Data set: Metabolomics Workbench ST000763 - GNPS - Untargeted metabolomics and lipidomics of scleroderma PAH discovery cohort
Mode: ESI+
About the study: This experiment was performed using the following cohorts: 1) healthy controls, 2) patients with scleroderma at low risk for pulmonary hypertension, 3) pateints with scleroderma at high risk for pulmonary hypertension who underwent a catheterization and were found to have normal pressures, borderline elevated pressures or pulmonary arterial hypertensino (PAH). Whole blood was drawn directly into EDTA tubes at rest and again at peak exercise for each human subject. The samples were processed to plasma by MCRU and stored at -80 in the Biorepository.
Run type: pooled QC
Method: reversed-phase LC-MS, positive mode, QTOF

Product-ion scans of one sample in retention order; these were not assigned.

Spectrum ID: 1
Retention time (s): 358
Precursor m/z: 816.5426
#m/z	intensity
184.0739	56
185.0752	13
611.5001	16
627.5347	42
633.4904	70
729.5880	42
757.4796	107
757.5585	40
758.5613	258
804.5605	15
816.5532	999

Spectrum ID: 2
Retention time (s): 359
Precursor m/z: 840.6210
#m/z	intensity
184.0731	111
782.5682	999
840.6147	295

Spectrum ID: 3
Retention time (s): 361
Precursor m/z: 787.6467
#m/z	intensity
184.0738	288
729.5913	999

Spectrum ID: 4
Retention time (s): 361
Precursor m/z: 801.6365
#m/z	intensity
184.0738	285
219.1748	903
618.5198	61
728.4702	47
784.5324	169
801.6423	999

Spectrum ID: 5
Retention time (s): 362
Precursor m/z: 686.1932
#m/z	intensity
207.0303	48
223.0659	108
266.9994	56
281.0519	214
297.0829	112
341.0241	60
355.0704	568
371.1031	257
373.0884	26
429.0892	178
447.0905	36
669.1693	23
686.1868	999

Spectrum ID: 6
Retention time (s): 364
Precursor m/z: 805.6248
#m/z	intensity
184.0733	271
622.4871	34
732.5515	20
746.4802	49
782.5675	53
805.6190	999

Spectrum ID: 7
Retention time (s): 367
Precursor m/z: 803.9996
#m/z	intensity
125.0007	50
184.0730	999
185.0754	141
621.4823	71
745.4755	205
782.5685	782
783.5699	910
784.5842	310

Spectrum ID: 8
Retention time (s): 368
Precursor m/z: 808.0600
#m/z	intensity
124.9999	43
184.0731	999
185.0762	168

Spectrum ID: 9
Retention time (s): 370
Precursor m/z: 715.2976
#m/z	intensity
184.0739	801
573.4948	291
573.5128	83
574.4905	999

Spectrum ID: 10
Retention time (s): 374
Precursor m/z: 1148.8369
#m/z	intensity
184.0738	73
721.4778	69
758.5652	761
759.5721	339
780.5474	999
781.5550	468
1148.8390	559

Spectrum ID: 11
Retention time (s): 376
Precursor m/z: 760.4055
#m/z	intensity
125.0000	56
184.0728	999
185.0759	483
186.0777	228
758.1434	81

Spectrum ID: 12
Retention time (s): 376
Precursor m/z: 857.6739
#m/z	intensity
184.0721	101
758.5703	999

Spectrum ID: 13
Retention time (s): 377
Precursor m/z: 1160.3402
#m/z	intensity
184.0721	76
621.4808	41
721.4803	55
758.5676	564
780.5523	999
781.5515	238
782.5433	93
782.5700	181
804.5527	458
1160.3346	819

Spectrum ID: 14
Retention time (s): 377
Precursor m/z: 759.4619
#m/z	intensity
86.0984	41
125.0006	91
184.0732	999
185.0755	385
757.1494	147

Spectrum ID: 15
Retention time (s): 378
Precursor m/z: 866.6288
#m/z	intensity
184.0732	103
808.5856	999
866.6340	239

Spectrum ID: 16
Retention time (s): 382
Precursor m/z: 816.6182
#m/z	intensity
184.0729	197
631.5619	55
675.5363	74
758.5695	999
781.5644	46

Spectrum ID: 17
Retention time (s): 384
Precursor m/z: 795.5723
#m/z	intensity
184.0739	195
579.5356	692
606.5538	107
623.5000	80
654.5562	70
747.4949	111
778.5616	131
784.5865	837
785.5888	60
795.5780	999

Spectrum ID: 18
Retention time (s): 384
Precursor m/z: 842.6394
#m/z	intensity
184.0740	122
784.5864	999
842.6339	263

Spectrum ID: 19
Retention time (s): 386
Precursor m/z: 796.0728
#m/z	intensity
184.0734	826
623.5035	127
624.5052	88
747.4926	144
748.5015	107
784.5864	999
785.5891	848
796.0768	249

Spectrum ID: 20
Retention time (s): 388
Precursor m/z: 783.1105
#m/z	intensity
184.0737	999
185.0779	56

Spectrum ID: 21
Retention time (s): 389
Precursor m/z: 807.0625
#m/z	intensity
146.9823	81
184.0734	999
601.5225	144
623.5021	676
624.5033	83
747.4954	617
748.5009	144
784.5883	63
785.5839	135
786.5928	145
787.5886	50
807.0579	158

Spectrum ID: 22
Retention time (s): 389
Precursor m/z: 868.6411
#m/z	intensity
184.0734	153
767.5725	48
784.5881	71
785.5863	606
809.5886	72
810.5959	999
868.6438	419

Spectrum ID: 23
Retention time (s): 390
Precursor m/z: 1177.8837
#m/z	intensity
184.0714	143
731.5997	140
748.5197	113
753.5925	113
766.5679	155
780.5500	77
784.5823	999
785.5917	932
786.5918	391
787.5828	140
788.5453	237
788.5823	150
806.5625	362
808.6015	132

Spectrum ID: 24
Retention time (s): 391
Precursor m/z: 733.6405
#m/z	intensity
184.0734	999
185.0765	393
186.0780	167
715.6042	67

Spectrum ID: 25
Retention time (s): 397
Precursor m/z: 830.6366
#m/z	intensity
184.0730	324
647.4991	83
743.5746	99
771.4861	99
772.5827	999

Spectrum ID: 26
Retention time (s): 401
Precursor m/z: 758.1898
#m/z	intensity
184.0736	999
185.0760	48

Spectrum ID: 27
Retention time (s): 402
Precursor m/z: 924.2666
#m/z	intensity
266.9993	58
281.0520	84
341.0156	163
355.0666	309
371.1041	244
429.0810	101
445.1226	181
503.1071	72
519.1397	54
577.1326	40
889.2219	58
889.2472	46
889.2897	42
924.2650	999

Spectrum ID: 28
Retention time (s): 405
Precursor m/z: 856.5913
#m/z	intensity
651.5324	13
673.5145	133
797.5059	163
798.6001	21
856.5807	999

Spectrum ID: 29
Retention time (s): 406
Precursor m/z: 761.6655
#m/z	intensity
125.0004	82
184.0732	999
185.0759	461
759.1553	129

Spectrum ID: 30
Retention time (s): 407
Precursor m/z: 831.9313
#m/z	intensity
184.0737	999
185.0780	97
648.5721	199
744.5868	99
772.5425	119
772.5723	43
773.5195	82
773.5934	73
786.6033	274
810.5929	543
810.6177	227
811.6068	687
812.5920	197
812.6334	116

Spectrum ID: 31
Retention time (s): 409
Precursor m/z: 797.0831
#m/z	intensity
184.0740	999
185.0774	200
607.5663	610
608.5707	126
650.5134	55
760.5872	240
761.5981	63
782.5709	171
783.5796	125
786.6036	216
787.6013	135
788.6082	155
789.6140	135
797.0789	192

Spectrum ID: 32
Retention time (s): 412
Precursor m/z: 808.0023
#m/z	intensity
184.0728	618
185.0762	70
652.5477	40
749.5222	84
786.5974	775
787.6035	999
788.6035	465

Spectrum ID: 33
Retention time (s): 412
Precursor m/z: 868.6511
#m/z	intensity
184.0732	110
810.6002	999
868.6528	214

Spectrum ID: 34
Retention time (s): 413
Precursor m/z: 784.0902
#m/z	intensity
184.0737	999
185.0762	54

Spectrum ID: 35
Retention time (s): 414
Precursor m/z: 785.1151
#m/z	intensity
184.0731	999
185.0755	50
761.5905	57
782.5607	95
783.5636	44

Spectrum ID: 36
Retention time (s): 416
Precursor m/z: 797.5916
#m/z	intensity
184.0736	999
185.0762	116
625.5173	55
656.5613	45
749.5105	74
786.6009	595

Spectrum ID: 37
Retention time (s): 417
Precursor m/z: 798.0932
#m/z	intensity
184.0735	868
185.0756	66
625.5176	110
626.5174	70
749.5104	165
750.5106	116
786.6011	999
787.6044	902
798.0898	337

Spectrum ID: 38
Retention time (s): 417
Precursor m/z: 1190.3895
#m/z	intensity
184.0723	61
749.5085	52
786.5998	701
787.6082	106
808.5776	999
809.5845	56

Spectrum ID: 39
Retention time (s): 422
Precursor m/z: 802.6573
#m/z	intensity
184.0732	332
742.5724	46
744.5889	999

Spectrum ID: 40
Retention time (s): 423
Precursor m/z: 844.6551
#m/z	intensity
184.0732	148
786.6021	999

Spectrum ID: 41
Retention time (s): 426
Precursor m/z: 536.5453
#m/z	intensity
252.2704	71
253.2731	81
254.2742	48
264.2690	520
265.2732	999
266.2749	542
271.2831	45
282.2818	57
283.2834	124
284.2856	91
506.5183	72
518.5225	200

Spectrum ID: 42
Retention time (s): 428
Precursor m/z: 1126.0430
#m/z	intensity
574.5204	999
812.6277	122
1126.0383	710

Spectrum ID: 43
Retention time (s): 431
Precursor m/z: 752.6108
#m/z	intensity
203.1794	72
269.2267	64
294.3163	72
307.3001	81
361.2736	999
392.2928	910
466.3301	49
484.2827	162
611.5400	559
734.5483	95

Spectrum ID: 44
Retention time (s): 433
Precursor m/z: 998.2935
#m/z	intensity
281.0486	51
341.0179	135
353.0240	50
355.0671	236
371.1001	231
429.0871	249
445.1234	210
503.1201	46
519.1486	78
720.5419	53
784.5740	57
963.2592	135
981.5762	60
998.2936	999

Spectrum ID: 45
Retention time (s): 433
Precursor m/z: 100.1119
#m/z	intensity
53.0422	44
55.0578	999
83.0877	841
100.1142	810

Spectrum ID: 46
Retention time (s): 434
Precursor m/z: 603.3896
#m/z	intensity
88.1130	999

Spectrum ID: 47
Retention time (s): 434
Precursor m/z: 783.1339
#m/z	intensity
184.0738	999
185.0736	124
599.5528	111
601.5217	95
642.5584	136
762.5882	89
762.6055	83
781.6297	257

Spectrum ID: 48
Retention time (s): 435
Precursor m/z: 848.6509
#m/z	intensity
184.0730	155
185.0759	12
789.6164	31
790.6197	244
848.6506	999

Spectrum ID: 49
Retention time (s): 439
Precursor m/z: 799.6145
#m/z	intensity
184.0735	860
185.0771	96
627.5345	82
658.5766	121
751.5269	123
788.6169	999
789.6201	66

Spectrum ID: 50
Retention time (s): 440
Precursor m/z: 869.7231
#m/z	intensity
184.0734	146
811.6693	999
869.7182	135

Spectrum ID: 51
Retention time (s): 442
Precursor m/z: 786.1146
#m/z	intensity
184.0736	999

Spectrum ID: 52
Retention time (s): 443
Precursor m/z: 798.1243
#m/z	intensity
184.0733	999
185.0758	94
605.5520	44
627.5275	46
656.5657	68
748.5598	88
751.5241	69
762.6048	103
784.5838	224
785.6542	384
788.6165	627
789.6179	257
790.6207	127

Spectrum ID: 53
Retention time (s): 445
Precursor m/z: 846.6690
#m/z	intensity
184.0737	116
788.6163	999

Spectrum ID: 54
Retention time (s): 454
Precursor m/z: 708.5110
#m/z	intensity
495.2646	160
551.3289	209
607.3922	333
663.4513	723
708.5117	999

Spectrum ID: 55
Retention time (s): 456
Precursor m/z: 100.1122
#m/z	intensity
53.0423	44
55.0578	999
83.0875	798
100.1143	726

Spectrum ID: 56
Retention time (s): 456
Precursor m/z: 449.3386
#m/z	intensity
59.0642	181
162.9473	73
222.0212	75
262.2538	91
350.3437	55
410.3036	173
419.3122	999
419.8106	75
449.3360	302

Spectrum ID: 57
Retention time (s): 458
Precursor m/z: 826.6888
#m/z	intensity
184.0733	804
185.0765	116
264.2697	103
616.6025	68
628.5992	350
646.6142	353
767.5513	48
768.5872	51
783.5302	59
808.6678	999

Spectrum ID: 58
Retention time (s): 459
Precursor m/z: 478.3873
#m/z	intensity
88.0791	125
88.1144	719
162.9445	40
371.1219	81
418.3308	223
426.3298	87
478.3860	999

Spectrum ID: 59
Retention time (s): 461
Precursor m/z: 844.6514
#m/z	intensity
184.0735	128
785.5361	58
786.5949	999
844.6456	679

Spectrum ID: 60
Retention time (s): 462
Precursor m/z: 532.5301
#m/z	intensity
89.0596	62
115.0206	47
143.0167	284
151.0966	357
329.2148	276
515.4136	999
532.5278	779

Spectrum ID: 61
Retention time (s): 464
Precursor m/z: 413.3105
#m/z	intensity
133.0638	17
162.9480	169
184.0753	41
222.0201	51
236.2403	47
264.2716	73
301.1354	53
403.0485	23
404.3091	317
413.3117	999

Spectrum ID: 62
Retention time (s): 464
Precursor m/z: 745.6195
#m/z	intensity
184.0717	66
586.5950	177
604.6022	678
727.6135	59
745.6126	999

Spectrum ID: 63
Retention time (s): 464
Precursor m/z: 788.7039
#m/z	intensity
125.0005	55
184.0731	999
185.0762	407
770.6617	170
786.1506	78

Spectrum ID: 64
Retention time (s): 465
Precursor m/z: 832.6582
#m/z	intensity
184.0735	78
612.6163	22
630.6276	32
649.5140	25
670.6304	23
691.6028	59
774.6390	427
803.1234	40
832.6581	999

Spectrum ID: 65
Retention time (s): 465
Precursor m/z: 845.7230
#m/z	intensity
184.0736	164
787.6687	999
845.7188	201

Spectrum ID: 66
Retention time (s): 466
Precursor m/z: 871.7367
#m/z	intensity
184.0737	147
813.6851	999
871.7385	160

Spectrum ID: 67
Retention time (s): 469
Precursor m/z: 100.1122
#m/z	intensity
53.0415	42
55.0578	999
83.0874	755
100.1138	692

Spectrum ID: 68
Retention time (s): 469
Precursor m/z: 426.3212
#m/z	intensity
100.1135	37
118.9218	26
162.9473	107
166.0707	17
184.0745	32
222.0172	42
262.2559	17
264.2686	64
308.2160	13
409.2872	26
411.3136	10
417.3164	157
417.8255	17
426.3198	999

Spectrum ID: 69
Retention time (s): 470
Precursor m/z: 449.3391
#m/z	intensity
59.0624	851
350.3432	116
419.3025	76
419.3262	380
419.8243	51
449.3353	999

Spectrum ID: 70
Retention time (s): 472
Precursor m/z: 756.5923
#m/z	intensity
184.0731	36
335.3333	15
337.2737	284
420.3242	152
460.2896	19
615.5746	84
756.5856	999

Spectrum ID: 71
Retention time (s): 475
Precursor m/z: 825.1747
#m/z	intensity
184.0725	999
185.0751	49
612.5853	46
641.6036	129
652.6021	76
653.6039	68
765.5869	92
765.6192	72
776.5916	104
777.6113	74
813.6763	560
814.6876	558
816.6512	43
825.1729	531

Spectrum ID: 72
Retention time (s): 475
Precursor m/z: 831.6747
#m/z	intensity
184.0719	999
616.6037	149
634.6147	120
648.5076	111
652.6066	122
772.4959	109
773.6161	399
776.5952	204
796.6472	152
796.6762	187
813.6791	455
814.6780	292
824.6662	143
827.6863	436

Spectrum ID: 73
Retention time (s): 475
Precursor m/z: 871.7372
#m/z	intensity
184.0736	138
813.6859	999
871.7334	167

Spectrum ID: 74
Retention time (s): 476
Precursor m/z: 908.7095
#m/z	intensity
184.0727	82
850.6672	999
908.7202	183

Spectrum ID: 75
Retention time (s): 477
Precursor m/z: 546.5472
#m/z	intensity
89.0587	83
133.0859	47
151.0967	438
333.2998	46
347.3161	80
546.5466	999

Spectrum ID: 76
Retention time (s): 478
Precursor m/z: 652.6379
#m/z	intensity
59.0639	124
337.2769	57
339.2910	53
353.2673	59
355.2851	476
379.2873	129
435.3474	75
463.3781	76
491.4074	96
519.4426	108
547.4658	67
575.5087	94
617.5432	89
652.6337	999

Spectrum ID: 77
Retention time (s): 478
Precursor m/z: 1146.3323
#m/z	intensity
266.9976	13
281.0505	24
341.0171	29
355.0703	97
371.1023	123
429.0894	92
445.1174	77
503.1086	40
519.1326	19
835.6542	17
876.6838	11
1095.2585	12
1111.2908	128
1146.3273	999

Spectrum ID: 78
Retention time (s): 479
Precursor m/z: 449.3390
#m/z	intensity
59.0629	620
283.1398	43
350.3220	60
350.3490	158
420.3174	140
428.8062	53
449.3401	999

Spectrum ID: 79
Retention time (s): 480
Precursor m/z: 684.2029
#m/z	intensity
147.0647	12
207.0319	23
221.0827	44
266.9967	21
281.0510	25
295.1043	15
341.0178	152
355.0705	95
400.9807	14
429.0893	229
489.0504	16
684.2028	999

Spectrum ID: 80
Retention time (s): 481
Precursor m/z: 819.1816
#m/z	intensity
184.0741	830
185.0792	114
640.6038	117
652.5974	130
760.5715	155
761.5945	93
764.5943	331
765.5999	201
776.5872	353
789.6114	151
801.6862	887
802.6890	786
813.6908	619
814.6912	999

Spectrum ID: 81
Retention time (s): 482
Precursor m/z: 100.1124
#m/z	intensity
55.0577	999
83.0878	717
100.1143	694

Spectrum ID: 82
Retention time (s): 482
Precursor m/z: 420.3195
#m/z	intensity
149.0204	28
162.9478	164
222.0254	26
250.2589	38
264.2681	68
268.9836	35
284.9734	36
297.0167	46
313.0065	82
325.0476	74
403.1566	32
403.2327	49
411.3168	287
420.3218	999

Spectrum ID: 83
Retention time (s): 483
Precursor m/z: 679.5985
#m/z	intensity
59.0634	175
379.2897	40
381.3116	21
383.3159	21
384.3220	28
490.3983	44
578.5845	22
580.6032	46
581.5435	30
602.5226	22
602.5745	31
603.5997	45
662.5620	28
679.5927	999

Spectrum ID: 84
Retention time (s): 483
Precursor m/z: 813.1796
#m/z	intensity
184.0732	999
764.5930	142
765.5996	149
801.6830	400
802.6956	376

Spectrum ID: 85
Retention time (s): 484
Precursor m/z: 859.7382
#m/z	intensity
184.0738	167
801.6865	999
859.7350	339

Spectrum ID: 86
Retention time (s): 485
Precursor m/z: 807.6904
#m/z	intensity
184.0728	44
185.0768	9
602.5311	9
624.4919	10
624.5726	27
624.6270	52
748.6215	191
807.6887	999

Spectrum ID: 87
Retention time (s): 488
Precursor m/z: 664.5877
#m/z	intensity
252.2692	53
264.2686	264
282.2795	41
337.2744	70
339.2888	186
365.3041	98
367.3207	83
616.6046	80
628.6018	252
629.5483	615
646.6124	999
647.5568	120
664.5957	914

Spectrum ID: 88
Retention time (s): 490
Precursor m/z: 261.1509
#m/z	intensity
98.9750	999
99.9787	341
140.0023	259
141.0039	99
142.0576	67
158.9996	241
159.0370	229
160.0039	125
160.0380	214
177.0729	56
200.0631	100
201.0298	240
201.0569	230
219.1309	188

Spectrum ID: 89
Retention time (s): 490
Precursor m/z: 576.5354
#m/z	intensity
57.0765	13
83.0838	11
102.1244	18
127.1092	13
133.0887	20
137.1359	21
177.1216	23
213.1601	26
236.2320	59
249.2571	37
447.2591	37
559.3830	111
559.4747	28
576.5334	999

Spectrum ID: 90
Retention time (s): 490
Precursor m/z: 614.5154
#m/z	intensity
83.0853	11
100.1128	234
267.0066	17
295.0366	15
313.2774	52
341.2987	17
369.3376	30
429.2233	32
563.3458	81
566.5997	12
579.3973	23
579.5350	184
597.4639	13
614.5192	999

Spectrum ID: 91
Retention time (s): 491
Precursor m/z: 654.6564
#m/z	intensity
59.0626	118
236.2372	93
237.2390	90
340.2868	60
340.3018	65
353.2986	70
465.3898	60
573.5867	90
590.5775	51
591.5909	999
609.5820	157
609.6048	231
619.5648	286
637.5719	68
